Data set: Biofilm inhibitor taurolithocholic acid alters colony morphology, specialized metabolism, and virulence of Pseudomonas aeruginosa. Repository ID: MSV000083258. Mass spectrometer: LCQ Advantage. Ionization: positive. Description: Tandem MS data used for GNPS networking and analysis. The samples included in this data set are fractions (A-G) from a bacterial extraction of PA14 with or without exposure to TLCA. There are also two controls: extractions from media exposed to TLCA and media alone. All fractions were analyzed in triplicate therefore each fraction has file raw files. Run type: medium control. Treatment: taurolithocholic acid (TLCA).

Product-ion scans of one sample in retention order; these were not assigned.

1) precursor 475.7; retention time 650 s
1) (431.9, 29)
2) (429.0, 36)
3) (418.0, 36)
4) (395.8, 48)
5) (394.4, 100)
6) (384.3, 48)
7) (369.1, 32)
8) (363.4, 85)
9) (359.7, 84)
10) (352.5, 89)
11) (330.8, 31)
12) (329.1, 46)
13) (268.7, 32)
14) (151.2, 48)

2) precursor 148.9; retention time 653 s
1) (148.9, 100)
2) (134.5, 2)
3) (131.6, 4)
4) (130.7, 5)
5) (129.7, 4)
6) (116.8, 2)
7) (92.9, 1)

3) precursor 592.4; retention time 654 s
1) (592.8, 61)
2) (560.2, 42)
3) (545.8, 13)
4) (515.8, 15)
5) (506.5, 32)
6) (494.1, 37)
7) (479.6, 85)
8) (465.2, 100)
9) (447.6, 24)
10) (420.9, 14)
11) (416.1, 26)
12) (388.8, 29)
13) (348.9, 14)
14) (317.4, 22)

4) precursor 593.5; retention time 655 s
1) (561.6, 12)
2) (546.7, 30)
3) (545.1, 11)
4) (516.8, 100)
5) (480.3, 44)
6) (466.8, 8)
7) (465.3, 19)
8) (464.0, 11)
9) (451.4, 13)
10) (448.6, 8)
11) (434.6, 27)
12) (397.4, 16)
13) (343.0, 12)
14) (220.5, 16)

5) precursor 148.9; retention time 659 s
1) (148.9, 100)
2) (134.4, 1)
3) (130.8, 3)
4) (120.7, 2)
5) (92.6, 1)

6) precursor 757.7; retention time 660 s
1) (502.7, 35)
2) (428.7, 30)
3) (415.0, 5)
4) (358.5, 18)
5) (354.7, 4)
6) (312.6, 6)
7) (298.4, 100)
8) (297.1, 5)
9) (282.5, 7)
10) (266.8, 7)

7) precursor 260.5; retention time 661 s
1) (260.9, 100)
2) (242.6, 11)
3) (232.9, 17)
4) (231.9, 5)
5) (230.6, 3)
6) (224.6, 1)
7) (214.1, 1)
8) (205.8, 2)
9) (200.8, 3)
10) (196.7, 4)
11) (184.6, 3)
12) (154.6, 2)
13) (147.6, 3)
14) (135.8, 6)

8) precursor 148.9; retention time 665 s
1) (148.8, 100)
2) (133.0, 2)
3) (130.7, 3)
4) (121.9, 2)
5) (107.1, 2)
6) (106.5, 1)
7) (105.0, 2)
8) (92.9, 1)
9) (71.6, 3)
10) (58.9, 1)

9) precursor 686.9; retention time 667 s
1) (668.6, 5)
2) (462.5, 6)
3) (431.8, 18)
4) (430.8, 100)
5) (429.8, 33)
6) (428.8, 34)
7) (373.6, 5)
8) (361.5, 6)
9) (360.5, 11)
10) (359.5, 13)
11) (358.6, 14)
12) (356.9, 10)
13) (355.8, 7)
14) (354.8, 5)

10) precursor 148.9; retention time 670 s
1) (148.9, 100)
2) (134.4, 2)
3) (131.7, 4)
4) (130.6, 3)
5) (129.8, 1)
6) (120.9, 1)
7) (120.1, 1)
8) (116.4, 2)
9) (113.2, 2)
10) (105.0, 3)
11) (90.9, 1)
12) (84.7, 1)
13) (80.5, 3)
14) (72.7, 3)

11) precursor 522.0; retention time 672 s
1) (521.9, 8)
2) (409.6, 100)
3) (395.5, 37)
4) (365.6, 6)
5) (351.3, 5)
6) (297.5, 7)

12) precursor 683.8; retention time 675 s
1) (445.0, 5)
2) (428.7, 100)
3) (372.5, 7)
4) (370.7, 5)
5) (358.4, 35)
6) (354.8, 13)
7) (284.6, 6)
8) (238.5, 5)

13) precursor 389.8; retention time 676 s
1) (389.8, 100)
2) (371.6, 36)
3) (367.0, 35)
4) (362.2, 6)
5) (359.6, 16)
6) (333.6, 37)
7) (331.8, 44)
8) (297.8, 25)
9) (279.7, 26)
10) (278.7, 92)
11) (277.8, 9)
12) (179.8, 11)
13) (166.7, 30)
14) (149.0, 32)

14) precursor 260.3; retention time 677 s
1) (260.0, 100)
2) (258.5, 5)
3) (244.9, 12)
4) (243.8, 4)
5) (242.7, 12)
6) (241.7, 9)
7) (232.9, 28)
8) (229.6, 4)
9) (215.8, 9)
10) (201.2, 6)
11) (196.6, 5)
12) (186.2, 4)
13) (135.8, 18)
14) (80.9, 3)

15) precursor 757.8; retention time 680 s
1) (502.7, 44)
2) (428.7, 25)
3) (414.7, 10)
4) (358.3, 19)
5) (357.4, 4)
6) (356.5, 4)
7) (354.7, 6)
8) (312.4, 5)
9) (298.5, 100)
10) (297.8, 15)
11) (296.8, 5)
12) (282.5, 15)
13) (280.7, 5)
14) (266.7, 11)

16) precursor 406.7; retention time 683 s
1) (406.8, 100)
2) (395.8, 24)
3) (388.9, 95)
4) (387.9, 55)
5) (377.3, 37)
6) (360.4, 57)
7) (293.6, 25)
8) (278.8, 99)
9) (273.5, 27)
10) (196.7, 36)
11) (166.7, 31)
12) (162.7, 73)
13) (149.9, 36)
14) (148.9, 23)

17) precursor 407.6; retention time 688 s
1) (408.0, 73)
2) (392.5, 45)
3) (389.7, 50)
4) (388.8, 78)
5) (388.1, 83)
6) (379.7, 59)
7) (378.7, 69)
8) (362.1, 53)
9) (278.8, 89)
10) (275.9, 52)
11) (212.1, 39)
12) (166.7, 100)
13) (148.8, 85)
14) (135.6, 55)

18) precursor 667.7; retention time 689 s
1) (588.9, 84)
2) (540.8, 30)
3) (522.0, 100)
4) (508.6, 53)
5) (459.6, 36)
6) (406.8, 86)

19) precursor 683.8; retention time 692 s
1) (444.7, 4)
2) (428.7, 100)
3) (358.4, 56)
4) (354.8, 15)
5) (238.5, 4)

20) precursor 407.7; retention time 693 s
1) (408.0, 100)
2) (389.1, 66)
3) (385.1, 36)
4) (369.8, 37)
5) (355.4, 34)
6) (338.0, 35)
7) (297.6, 48)
8) (294.6, 55)
9) (278.3, 31)
10) (276.5, 54)
11) (166.5, 57)
12) (148.8, 69)
13) (135.9, 35)
14) (128.8, 30)

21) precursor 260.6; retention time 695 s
1) (260.9, 100)
2) (246.7, 2)
3) (245.4, 1)
4) (243.6, 4)
5) (242.9, 10)
6) (242.1, 7)
7) (232.7, 12)
8) (231.7, 2)
9) (224.9, 4)
10) (214.8, 4)
11) (214.0, 1)
12) (199.6, 5)
13) (174.1, 2)
14) (136.0, 6)

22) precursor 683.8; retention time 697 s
1) (460.2, 5)
2) (428.7, 100)
3) (372.5, 6)
4) (358.5, 36)
5) (357.9, 10)
6) (354.8, 12)
7) (284.6, 4)

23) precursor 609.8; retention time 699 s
1) (576.7, 5)
2) (386.4, 14)
3) (372.3, 8)
4) (370.8, 6)
5) (354.8, 100)
6) (298.6, 16)
7) (284.7, 12)
8) (238.5, 6)

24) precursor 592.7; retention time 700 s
1) (586.9, 22)
2) (505.8, 84)
3) (480.0, 100)
4) (465.4, 84)
5) (463.7, 84)
6) (459.9, 47)
7) (449.1, 67)
8) (444.7, 42)
9) (433.8, 18)
10) (420.9, 84)
11) (418.4, 89)
12) (402.8, 42)

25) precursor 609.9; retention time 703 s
1) (576.7, 7)
2) (386.4, 14)
3) (372.5, 8)
4) (370.7, 7)
5) (354.8, 100)
6) (298.5, 12)
7) (284.7, 15)
8) (238.4, 7)

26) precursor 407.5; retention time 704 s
1) (393.1, 21)
2) (392.4, 26)
3) (388.6, 100)
4) (294.8, 44)
5) (293.8, 22)
6) (292.9, 25)
7) (278.7, 74)
8) (253.8, 53)
9) (191.9, 25)
10) (166.6, 31)
11) (164.9, 45)
12) (157.1, 23)
13) (148.7, 55)
14) (137.6, 32)

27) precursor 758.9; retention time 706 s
1) (503.7, 11)
2) (502.7, 86)
3) (429.7, 9)
4) (428.7, 43)
5) (414.8, 5)
6) (358.3, 21)
7) (354.8, 5)
8) (312.6, 6)
9) (299.6, 19)
10) (298.5, 100)
11) (297.2, 8)
12) (282.7, 6)
13) (280.9, 8)
14) (266.7, 8)

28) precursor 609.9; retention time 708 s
1) (609.9, 5)
2) (576.7, 5)
3) (386.4, 16)
4) (372.4, 9)
5) (370.7, 6)
6) (354.8, 100)
7) (298.5, 12)
8) (284.6, 16)
9) (268.9, 4)
10) (238.4, 6)

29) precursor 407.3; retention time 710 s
1) (407.0, 52)
2) (388.6, 92)
3) (371.0, 35)
4) (361.8, 22)
5) (327.1, 21)
6) (309.8, 36)
7) (296.8, 22)
8) (278.4, 57)
9) (276.7, 45)
10) (275.3, 39)
11) (246.0, 28)
12) (201.0, 25)
13) (166.8, 25)
14) (148.9, 100)

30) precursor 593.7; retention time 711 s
1) (593.5, 58)
2) (578.3, 10)
3) (576.1, 100)
4) (575.0, 20)
5) (563.7, 35)
6) (516.8, 11)
7) (480.7, 52)
8) (466.6, 18)
9) (452.3, 27)
10) (364.7, 14)
11) (312.6, 29)
12) (301.5, 62)

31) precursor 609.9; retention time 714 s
1) (609.9, 4)
2) (386.4, 12)
3) (370.7, 6)
4) (354.8, 100)
5) (298.5, 10)
6) (284.7, 18)
7) (238.5, 6)

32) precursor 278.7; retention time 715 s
1) (279.0, 100)
2) (264.4, 9)
3) (260.7, 26)
4) (260.1, 10)
5) (249.8, 5)
6) (236.8, 6)
7) (234.0, 13)
8) (220.8, 5)
9) (218.6, 10)
10) (204.7, 19)
11) (202.4, 9)
12) (166.5, 59)
13) (154.2, 7)
14) (148.6, 35)

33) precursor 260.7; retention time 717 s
1) (260.9, 100)
2) (256.9, 2)
3) (246.7, 2)
4) (242.7, 20)
5) (241.8, 6)
6) (232.8, 14)
7) (212.6, 2)
8) (199.7, 2)
9) (196.7, 2)
10) (187.9, 2)
11) (157.6, 3)
12) (154.6, 4)
13) (147.0, 2)
14) (135.9, 6)

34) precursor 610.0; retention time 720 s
1) (609.8, 8)
2) (386.4, 12)
3) (372.4, 8)
4) (370.7, 7)
5) (354.8, 100)
6) (298.5, 12)
7) (284.6, 12)
8) (238.6, 7)

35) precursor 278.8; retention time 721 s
1) (278.9, 96)
2) (260.9, 18)
3) (250.9, 19)
4) (236.5, 5)
5) (232.8, 7)
6) (222.4, 6)
7) (220.7, 5)
8) (209.4, 18)
9) (204.6, 39)
10) (203.9, 33)
11) (192.0, 12)
12) (176.7, 6)
13) (166.6, 100)
14) (148.8, 44)

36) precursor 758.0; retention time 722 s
1) (502.7, 48)
2) (428.8, 36)
3) (414.9, 9)
4) (358.4, 20)
5) (354.8, 6)
6) (344.5, 4)
7) (298.5, 100)
8) (282.5, 9)
9) (266.9, 6)

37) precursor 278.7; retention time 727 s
1) (278.9, 100)
2) (261.6, 7)
3) (260.6, 31)
4) (250.7, 8)
5) (249.0, 5)
6) (246.8, 9)
7) (242.7, 12)
8) (204.5, 58)
9) (175.1, 6)
10) (173.7, 6)
11) (166.7, 92)
12) (165.5, 5)
13) (164.2, 5)
14) (148.9, 31)

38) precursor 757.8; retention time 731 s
1) (502.7, 42)
2) (428.7, 32)
3) (414.7, 11)
4) (358.3, 35)
5) (354.9, 7)
6) (312.5, 10)
7) (298.5, 100)
8) (297.8, 9)
9) (282.5, 9)
10) (266.8, 10)

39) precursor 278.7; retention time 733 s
1) (279.0, 100)
2) (263.6, 6)
3) (260.9, 48)
4) (260.2, 15)
5) (259.4, 6)
6) (251.4, 7)
7) (249.6, 7)
8) (218.9, 6)
9) (216.7, 8)
10) (204.6, 37)
11) (202.6, 4)
12) (166.6, 83)
13) (148.9, 34)

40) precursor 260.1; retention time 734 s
1) (259.9, 100)
2) (258.2, 7)
3) (242.6, 28)
4) (232.8, 38)
5) (232.0, 20)
6) (215.9, 13)
7) (199.5, 15)
8) (191.0, 6)
9) (188.2, 10)
10) (182.8, 7)
11) (154.9, 15)
12) (146.7, 7)
13) (144.2, 8)
14) (135.9, 52)

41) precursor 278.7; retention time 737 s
1) (279.0, 100)
2) (260.7, 53)
3) (259.5, 4)
4) (250.0, 6)
5) (204.6, 36)
6) (203.2, 3)
7) (201.2, 3)
8) (193.4, 5)
9) (182.8, 5)
10) (180.9, 4)
11) (166.7, 59)
12) (165.4, 11)
13) (148.9, 43)
14) (140.6, 3)

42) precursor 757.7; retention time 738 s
1) (502.6, 36)
2) (428.7, 44)
3) (414.8, 13)
4) (414.2, 5)
5) (358.4, 32)
6) (354.8, 5)
7) (298.5, 100)
8) (297.7, 10)
9) (282.6, 9)
10) (281.0, 5)
11) (266.7, 12)

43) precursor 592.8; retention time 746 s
1) (592.8, 66)
2) (577.9, 45)
3) (511.4, 7)
4) (479.7, 100)
5) (465.4, 47)
6) (463.3, 20)
7) (457.4, 14)
8) (449.9, 29)
9) (439.5, 16)
10) (420.5, 26)

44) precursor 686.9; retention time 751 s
1) (668.6, 5)
2) (462.5, 4)
3) (431.8, 13)
4) (430.8, 100)
5) (429.8, 44)
6) (428.8, 42)
7) (360.5, 11)
8) (359.5, 8)
9) (358.7, 11)
10) (358.0, 5)
11) (356.9, 15)
12) (354.8, 6)

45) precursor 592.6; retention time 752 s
1) (593.0, 23)
2) (577.6, 100)
3) (575.1, 10)
4) (573.7, 36)
5) (559.7, 43)
6) (478.7, 15)
7) (472.0, 18)
8) (465.6, 53)
9) (464.8, 7)
10) (447.8, 42)
11) (418.5, 34)
12) (381.9, 26)

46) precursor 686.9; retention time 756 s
1) (668.7, 5)
2) (446.8, 5)
3) (431.8, 23)
4) (430.8, 100)
5) (429.8, 45)
6) (428.8, 38)
7) (360.5, 17)
8) (359.6, 9)
9) (358.4, 15)
10) (356.8, 13)
11) (355.8, 5)
12) (238.5, 5)

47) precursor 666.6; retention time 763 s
1) (648.7, 13)
2) (633.5, 7)
3) (630.4, 45)
4) (578.3, 12)
5) (569.4, 100)
6) (527.1, 11)
7) (517.1, 54)
8) (505.9, 23)
9) (495.9, 31)
10) (489.7, 70)
11) (451.1, 22)
12) (366.2, 27)
13) (275.6, 44)

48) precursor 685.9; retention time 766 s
1) (462.4, 4)
2) (461.4, 6)
3) (460.4, 5)
4) (430.7, 51)
5) (429.8, 100)
6) (428.8, 88)
7) (360.6, 11)
8) (359.5, 23)
9) (358.5, 26)
10) (355.8, 10)
11) (354.8, 10)
12) (284.1, 4)

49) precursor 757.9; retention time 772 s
1) (502.7, 43)
2) (428.8, 31)
3) (414.7, 11)
4) (358.4, 30)
5) (354.8, 4)
6) (312.5, 10)
7) (298.5, 100)
8) (296.9, 4)
9) (282.5, 8)
10) (280.9, 4)
11) (266.8, 6)

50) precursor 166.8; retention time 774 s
1) (166.8, 100)
2) (165.2, 4)
3) (149.7, 4)
4) (148.7, 31)
5) (148.0, 10)
6) (138.9, 12)
7) (138.2, 8)
8) (120.7, 7)
9) (119.8, 8)
10) (108.2, 4)
11) (106.9, 5)
12) (104.6, 4)
13) (96.7, 4)
14) (83.8, 4)

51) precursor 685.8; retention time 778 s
1) (667.6, 6)
2) (445.8, 6)
3) (430.8, 48)
4) (429.8, 100)
5) (428.8, 80)
6) (371.8, 4)
7) (360.5, 11)
8) (359.5, 16)
9) (358.5, 23)
10) (355.8, 14)
11) (354.8, 10)

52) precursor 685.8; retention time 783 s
1) (461.4, 5)
2) (445.8, 4)
3) (430.8, 25)
4) (429.8, 100)
5) (428.8, 64)
6) (360.5, 5)
7) (359.6, 14)
8) (358.6, 22)
9) (355.9, 11)
10) (354.8, 9)

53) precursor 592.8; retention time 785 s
1) (592.9, 12)
2) (524.2, 31)
3) (516.9, 68)
4) (479.6, 34)
5) (465.7, 29)
6) (464.8, 52)
7) (464.1, 100)
8) (444.6, 28)
9) (435.8, 48)
10) (404.7, 67)
11) (366.7, 22)
12) (244.6, 24)

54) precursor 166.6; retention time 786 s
1) (166.8, 100)
2) (149.5, 5)
3) (148.6, 47)
4) (138.8, 11)
5) (134.4, 4)
6) (124.8, 4)
7) (122.6, 3)
8) (120.8, 7)
9) (119.7, 7)
10) (106.3, 3)
11) (83.7, 5)
12) (80.9, 3)

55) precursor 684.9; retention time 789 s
1) (460.4, 5)
2) (429.8, 31)
3) (428.8, 100)
4) (359.5, 8)
5) (358.5, 21)
6) (354.8, 11)

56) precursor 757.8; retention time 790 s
1) (534.0, 5)
2) (502.7, 57)
3) (428.8, 36)
4) (414.7, 6)
5) (358.4, 21)
6) (354.7, 8)
7) (312.5, 8)
8) (298.4, 100)
9) (282.5, 6)
10) (280.9, 4)
11) (266.8, 10)

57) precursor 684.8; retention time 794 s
1) (460.4, 6)
2) (444.6, 4)
3) (429.8, 17)
4) (428.8, 100)
5) (359.4, 6)
6) (358.5, 19)
7) (354.8, 16)

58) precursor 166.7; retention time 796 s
1) (166.9, 100)
2) (149.7, 6)
3) (148.6, 37)
4) (138.8, 18)
5) (131.0, 2)
6) (124.7, 3)
7) (122.6, 4)
8) (120.8, 13)
9) (119.9, 7)
10) (108.6, 2)
11) (106.8, 11)
12) (85.6, 2)
13) (83.6, 3)
14) (80.8, 3)

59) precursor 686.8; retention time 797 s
1) (668.6, 6)
2) (462.4, 7)
3) (446.8, 4)
4) (431.7, 8)
5) (430.8, 100)
6) (429.8, 48)
7) (428.8, 47)
8) (372.7, 4)
9) (360.4, 19)
10) (359.6, 6)
11) (358.6, 9)
12) (356.8, 18)
13) (354.8, 6)
14) (298.6, 4)

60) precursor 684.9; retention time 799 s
1) (683.2, 6)
2) (429.8, 23)
3) (428.7, 100)
4) (359.5, 6)
5) (358.5, 18)
6) (354.8, 8)
